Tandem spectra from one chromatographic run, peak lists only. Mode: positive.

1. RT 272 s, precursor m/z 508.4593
```text
85.104/2
88.113/4
89.057/3
89.116/3
118.043/4
118.085/2
118.120/14
133.083/5
239.149/7
378.095/4
435.233/2
491.428/85
508.459/100
```

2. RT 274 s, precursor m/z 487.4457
```text
59.061/27
88.110/1
97.075/6
159.116/1
209.079/3
219.216/3
252.177/4
257.187/2
349.251/7
427.248/7
469.370/4
487.447/100
```

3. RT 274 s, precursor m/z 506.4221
```text
88.112/62
116.143/4
147.018/10
227.093/2
279.114/2
321.028/23
321.054/4
335.183/2
377.091/72
433.159/50
446.389/3
488.350/4
489.217/87
489.313/5
489.332/12
489.418/3
506.417/100
```

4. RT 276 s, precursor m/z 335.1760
```text
57.073/4
59.067/2
121.107/4
149.019/2
149.026/3
205.036/2
213.156/3
215.136/7
215.155/3
223.037/3
243.160/10
243.175/16
256.974/2
271.210/25
279.117/17
283.133/3
283.150/3
335.179/100
```

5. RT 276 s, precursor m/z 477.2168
```text
59.062/2
213.163/3
215.142/9
223.052/13
243.176/4
271.206/15
279.115/24
305.035/13
335.178/50
361.098/33
417.160/100
477.221/6
```

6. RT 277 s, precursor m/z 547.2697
```text
59.061/3
59.066/3
75.099/1
133.066/2
487.248/5
512.411/2
529.453/1
547.268/100
```

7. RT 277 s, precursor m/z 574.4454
```text
102.131/5
149.023/60
205.087/35
279.160/100
296.190/7
521.464/4
539.459/4
557.332/14
557.417/4
557.458/28
557.481/5
574.446/52
```

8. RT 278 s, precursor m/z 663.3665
```text
59.064/4
184.073/30
185.077/16
186.077/6
271.203/4
279.121/3
509.190/19
510.177/6
510.203/5
526.222/4
565.254/10
566.263/9
607.390/7
621.316/36
622.307/32
643.287/12
643.312/3
663.375/100
```

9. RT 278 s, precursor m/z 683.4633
```text
336.182/3
454.126/2
455.132/2
509.182/3
510.188/11
511.191/15
566.252/7
567.256/17
621.314/4
622.318/20
623.318/100
```

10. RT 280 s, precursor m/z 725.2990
```text
102.128/2
184.073/3
622.316/3
623.321/4
624.320/8
643.293/100
684.238/10
725.294/49
```

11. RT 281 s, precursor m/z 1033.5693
```text
413.267/37
643.293/72
1033.572/100
```

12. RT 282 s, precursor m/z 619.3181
```text
565.238/24
619.310/100
```

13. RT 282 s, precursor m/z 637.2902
```text
241.193/2
271.201/3
335.177/8
453.118/13
509.177/21
525.167/4
565.247/28
581.245/19
620.335/5
621.308/100
622.312/4
```

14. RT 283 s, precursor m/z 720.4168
```text
99.091/1
100.113/6
184.073/4
185.075/1
621.315/7
660.255/1
698.291/1
702.565/1
718.135/1
720.419/100
```

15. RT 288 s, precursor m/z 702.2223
```text
184.072/40
221.084/3
223.065/11
266.997/6
281.051/10
297.082/7
341.020/15
355.073/34
371.102/47
429.090/28
445.124/27
463.140/3
519.138/3
643.290/30
644.300/30
651.151/4
667.176/9
702.213/100
```

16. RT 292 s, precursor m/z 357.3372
```text
57.072/6
71.084/6
88.118/4
97.098/7
108.083/4
123.118/6
141.104/5
219.003/5
237.012/11
256.163/5
267.271/29
296.960/11
297.015/4
316.193/4
338.948/4
339.326/100
340.322/37
340.362/30
```

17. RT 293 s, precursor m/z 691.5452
```text
184.072/13
301.141/30
413.266/100
691.541/49
```

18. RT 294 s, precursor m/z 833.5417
```text
219.174/40
324.116/10
380.179/8
413.261/11
414.263/14
415.270/8
442.303/10
542.285/13
542.304/8
573.487/13
598.341/11
648.309/8
704.379/16
760.431/20
760.476/13
780.578/8
798.546/6
816.521/100
```

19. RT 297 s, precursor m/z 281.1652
```text
121.028/5
122.033/2
149.023/54
150.026/85
151.028/100
205.083/5
206.089/7
207.091/20
281.165/25
```

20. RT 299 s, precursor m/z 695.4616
```text
71.063/4
580.539/100
580.589/3
635.463/3
678.378/3
```

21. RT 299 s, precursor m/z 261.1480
```text
98.975/100
99.976/16
140.003/25
141.007/19
141.050/6
158.998/20
159.034/46
159.999/13
160.031/13
201.028/15
201.062/15
```

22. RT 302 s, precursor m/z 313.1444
```text
65.039/5
67.060/3
91.055/74
121.024/5
149.022/100
205.083/50
222.130/4
239.066/6
296.186/6
296.221/4
313.141/74
```

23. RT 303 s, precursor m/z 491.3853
```text
59.062/31
100.117/4
101.072/1
101.105/2
431.251/1
474.282/3
491.387/100
```

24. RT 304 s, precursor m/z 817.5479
```text
163.111/4
184.073/2
219.174/7
444.222/1
470.234/2
503.292/1
526.285/2
576.272/8
632.334/16
688.392/42
697.521/5
713.490/4
744.440/5
744.470/6
757.541/3
759.582/2
800.516/3
817.551/100
```

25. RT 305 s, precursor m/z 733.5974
```text
184.073/23
675.543/100
733.598/20
```

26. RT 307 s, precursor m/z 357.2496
```text
86.100/3
104.107/3
118.918/4
136.931/3
162.946/16
222.019/2
236.237/11
264.277/4
340.249/4
340.354/100
340.391/3
348.242/28
357.252/90
```

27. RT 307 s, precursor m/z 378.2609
```text
55.058/8
83.087/12
86.101/4
100.113/64
155.093/5
162.944/20
174.123/8
222.022/2
237.250/9
348.750/31
349.239/8
357.249/50
357.753/100
378.260/57
```

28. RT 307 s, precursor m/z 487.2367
```text
147.022/10
147.117/2
159.017/3
165.029/4
209.076/3
210.992/4
229.006/3
305.030/4
361.092/6
417.160/100
417.202/3
487.240/58
```

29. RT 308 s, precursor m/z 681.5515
```text
280.266/1
453.137/1
468.466/1
468.481/1
474.472/2
492.480/1
498.486/11
509.186/2
565.251/1
621.316/8
622.478/26
664.459/1
679.371/1
681.552/100
```

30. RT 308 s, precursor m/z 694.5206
```text
280.268/1
407.256/1
448.780/1
474.475/6
492.478/6
579.531/32
610.395/1
624.394/1
654.404/2
654.431/1
664.989/6
692.332/1
694.518/100
```

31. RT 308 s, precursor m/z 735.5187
```text
184.072/17
185.075/5
186.079/2
514.456/2
617.174/5
638.454/4
676.470/3
676.549/15
677.551/100
697.527/10
705.516/6
```

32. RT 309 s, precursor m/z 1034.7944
```text
514.457/5
638.453/17
697.528/100
698.531/6
1034.794/69
```

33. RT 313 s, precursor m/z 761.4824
```text
184.072/19
185.075/5
186.077/2
219.174/31
632.331/12
664.473/3
688.401/17
702.565/12
703.565/100
723.548/7
731.530/4
744.460/10
```

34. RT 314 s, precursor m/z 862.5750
```text
184.074/2
518.486/1
519.505/3
520.502/4
600.512/5
601.506/4
602.517/10
720.531/2
723.538/7
723.573/2
802.485/3
802.546/3
803.496/2
804.540/9
804.576/8
804.625/7
844.599/9
862.579/100
```

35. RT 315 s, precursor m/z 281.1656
```text
121.031/4
122.033/3
123.033/4
149.022/58
150.026/86
151.028/100
205.086/5
206.089/8
207.092/21
281.165/21
```

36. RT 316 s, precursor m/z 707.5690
```text
184.071/1
429.242/1
494.494/1
500.484/1
518.503/1
524.500/10
648.487/24
705.322/1
707.569/100
```

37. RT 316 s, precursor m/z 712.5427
```text
184.072/31
500.482/3
540.479/14
664.469/27
683.553/2
701.561/100
712.541/57
```

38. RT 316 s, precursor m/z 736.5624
```text
184.074/14
540.481/5
664.474/2
678.505/100
701.580/4
724.552/3
```

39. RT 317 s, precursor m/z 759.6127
```text
184.073/23
701.560/100
759.608/21
```

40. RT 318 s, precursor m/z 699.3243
```text
184.069/100
516.481/90
579.517/45
639.133/7
639.168/7
640.451/60
640.488/40
654.436/14
697.542/28
```

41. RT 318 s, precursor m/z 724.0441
```text
146.983/2
500.478/2
540.476/77
541.481/27
664.468/100
665.469/56
724.043/17
```

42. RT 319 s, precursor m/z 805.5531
```text
184.075/3
414.265/4
540.477/14
664.463/18
723.538/78
723.604/2
743.515/2
805.552/100
```

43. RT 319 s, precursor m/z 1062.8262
```text
184.072/11
540.467/9
644.330/3
664.453/9
664.523/3
665.458/6
700.490/5
701.558/77
723.545/64
724.508/2
724.544/17
724.573/8
726.557/3
1062.819/100
```

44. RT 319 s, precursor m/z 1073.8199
```text
540.478/5
664.470/15
723.543/100
724.547/9
1073.819/77
```

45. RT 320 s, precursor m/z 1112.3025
```text
540.480/2
541.479/2
664.472/8
665.473/4
681.450/2
701.574/2
723.537/65
724.532/12
724.564/6
739.500/1
800.537/5
1052.745/3
1082.280/2
1091.661/2
1112.312/100
```

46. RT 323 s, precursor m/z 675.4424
```text
184.072/100
617.187/3
657.541/3
673.262/2
```

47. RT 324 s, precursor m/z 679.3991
```text
59.062/28
184.072/100
185.075/33
186.076/16
621.343/14
661.569/4
```

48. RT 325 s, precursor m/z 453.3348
```text
59.063/2
88.115/1
102.129/3
175.129/1
187.036/15
352.350/1
393.328/1
435.367/2
453.334/100
```

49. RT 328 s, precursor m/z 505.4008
```text
59.063/24
115.089/1
149.025/1
181.082/1
470.372/4
487.461/4
503.818/6
505.398/100
```

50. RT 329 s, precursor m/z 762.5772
```text
184.073/21
621.485/2
704.519/100
745.541/3
762.568/93
```

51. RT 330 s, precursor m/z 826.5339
```text
184.071/1
643.467/13
767.457/13
768.553/2
808.582/2
823.899/1
826.541/100
```

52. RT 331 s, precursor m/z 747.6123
```text
184.072/30
689.559/100
747.603/54
```

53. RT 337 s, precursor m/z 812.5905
```text
184.073/13
752.517/3
754.538/100
812.592/45
```

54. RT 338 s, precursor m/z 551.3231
```text
327.077/19
383.141/34
439.203/74
495.264/46
533.426/3
551.328/100
```

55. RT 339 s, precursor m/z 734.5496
```text
184.074/16
185.074/5
186.077/5
264.270/4
282.282/6
300.291/2
506.497/3
536.503/6
536.525/2
554.513/44
572.522/100
616.183/3
716.567/5
730.559/2
```

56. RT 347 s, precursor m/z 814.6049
```text
184.073/11
756.556/100
814.609/23
```

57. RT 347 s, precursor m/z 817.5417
```text
179.108/2
184.073/11
185.074/3
219.175/12
518.266/2
519.287/2
632.326/2
730.538/3
744.456/2
757.547/2
758.555/9
758.585/6
759.564/74
800.514/2
800.543/2
817.549/100
```

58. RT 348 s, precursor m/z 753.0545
```text
184.073/34
524.312/3
542.492/13
619.475/9
666.487/22
703.575/86
725.557/100
726.548/4
743.458/14
753.050/28
```

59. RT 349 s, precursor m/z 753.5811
```text
184.072/28
185.079/1
524.316/1
542.494/4
543.500/2
580.533/1
598.504/1
619.473/4
620.476/2
666.482/5
667.479/4
703.576/21
704.571/16
725.558/23
726.561/20
743.456/5
744.469/2
753.579/100
```

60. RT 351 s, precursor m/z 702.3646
```text
124.996/8
184.073/100
185.077/11
684.554/5
```

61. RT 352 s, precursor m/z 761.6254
```text
184.073/22
703.576/100
```

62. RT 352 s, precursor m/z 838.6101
```text
184.073/10
780.554/100
838.608/23
```

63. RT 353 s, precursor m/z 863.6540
```text
264.267/14
265.271/9
502.499/3
503.500/8
520.507/20
521.510/63
538.518/5
539.520/13
603.534/62
683.561/5
845.617/100
```

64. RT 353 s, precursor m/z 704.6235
```text
86.097/2
125.000/6
184.073/100
185.076/43
686.570/13
702.332/6
```

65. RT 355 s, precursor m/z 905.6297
```text
341.306/3
342.307/3
627.535/18
628.539/100
888.569/22
```

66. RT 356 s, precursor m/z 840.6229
```text
184.072/11
782.569/100
840.623/21
```

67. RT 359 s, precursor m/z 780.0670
```text
146.982/3
184.072/100
574.494/6
595.467/6
596.477/30
597.480/8
720.468/29
721.468/10
752.582/5
754.556/4
778.536/3
```

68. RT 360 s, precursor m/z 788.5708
```text
184.073/14
185.075/1
599.502/3
603.534/3
605.516/2
647.504/5
728.523/2
729.501/3
729.595/3
730.595/47
788.567/100
```

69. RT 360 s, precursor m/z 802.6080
```text
184.073/18
219.174/5
220.177/2
597.488/2
619.471/29
743.460/31
744.556/100
```

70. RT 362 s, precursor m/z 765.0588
```text
125.002/3
184.073/95
185.076/6
203.182/4
337.273/4
338.274/3
339.291/6
526.349/4
623.505/100
624.472/5
624.508/81
706.529/23
706.588/27
725.547/14
751.542/5
751.574/19
765.051/4
765.067/3
```

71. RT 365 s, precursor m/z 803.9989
```text
184.073/58
185.079/5
599.519/4
603.516/6
603.553/6
621.477/15
621.502/3
745.445/3
745.483/24
745.543/4
745.564/6
778.519/3
779.535/3
782.572/94
783.573/100
784.581/41
786.568/3
786.605/5
```

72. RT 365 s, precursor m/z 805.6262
```text
184.073/100
600.505/4
621.489/5
622.492/31
745.470/6
746.482/37
782.563/11
```

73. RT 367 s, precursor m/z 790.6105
```text
184.073/17
732.555/100
```

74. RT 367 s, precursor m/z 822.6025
```text
184.072/13
639.489/1
740.571/2
763.451/1
763.487/1
764.559/45
806.568/3
816.542/1
822.595/100
```

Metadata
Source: Homo sapiens
Study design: Plasma from bariatric weight loss clinic patients with different glycemic status (normoglycemic, pre-diabetic, diabetic) and with or without neuropathy was profiled by untargeted metabolomics. The design allows comparing glycemic groups and neuropathy status.
Material: plasma
Neuropathy: present
Clinical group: diabetic
Method: reversed-phase LC-MS positive mode QTOF
Study: Metabolomics Workbench ST000743 - GNPS - Metabolomics of bariatric weight loss
Keywords: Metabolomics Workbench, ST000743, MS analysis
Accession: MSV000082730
